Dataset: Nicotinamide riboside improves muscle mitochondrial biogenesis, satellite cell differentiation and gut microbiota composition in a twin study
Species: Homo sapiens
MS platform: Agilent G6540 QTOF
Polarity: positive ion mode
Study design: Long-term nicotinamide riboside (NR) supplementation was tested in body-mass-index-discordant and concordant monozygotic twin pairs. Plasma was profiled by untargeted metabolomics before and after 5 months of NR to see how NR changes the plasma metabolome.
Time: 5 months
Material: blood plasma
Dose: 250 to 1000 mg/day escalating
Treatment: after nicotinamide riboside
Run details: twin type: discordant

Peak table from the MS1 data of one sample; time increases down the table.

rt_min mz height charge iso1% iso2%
5.34 600.467 6.7e2 - - -
5.34 362.020 5.1e2 - - -
5.34 407.077 3.9e2 - - -
5.35 259.052 1.6e3 - - -
5.35 350.325 1.2e3 - - -
5.35 114.056 7.5e2 - - -
5.35 528.196 6.5e2 - - -
5.35 432.118 5.2e2 - - -
5.35 288.087 4.4e2 - - -
5.35 276.194 4.1e2 - - -
5.36 482.405 2.2e3 - - -
5.36 377.323 9.7e2 - - -
5.36 295.212 9.7e2 - - -
5.36 406.328 9.4e2 - - -
5.36 223.094 7.7e2 - - -
5.36 266.222 5.0e2 - - -
5.37 439.384 9.2e2 - - -
5.37 129.102 6.8e2 - - -
5.37 196.126 4.4e2 - - -
5.38 685.432 9.9e2 - - -
5.38 209.138 6.7e2 - - -
5.38 569.378 6.7e2 - - -
5.38 157.133 4.8e2 - - -
5.38 199.101 4.8e2 - - -
5.38 339.347 4.5e2 - - -
5.39 276.146 2.0e3 - - -
5.39 435.317 5.5e2 - - -
5.39 89.060 4.8e2 - - -
5.39 141.068 4.5e2 - - -
5.39 196.143 4.5e2 - - -
5.40 628.494 4.7e2 - - -
5.40 446.135 4.7e2 - - -
5.41 80.948 1.4e3 - - -
5.41 199.128 9.1e2 - - -
5.41 309.226 5.4e2 - - -
5.41 644.493 4.7e2 - - -
5.41 244.192 4.4e2 - - -
5.41 557.446 4.2e2 - - -
5.41 659.509 3.9e2 - - -
5.42 333.299 6.8e2 - - -
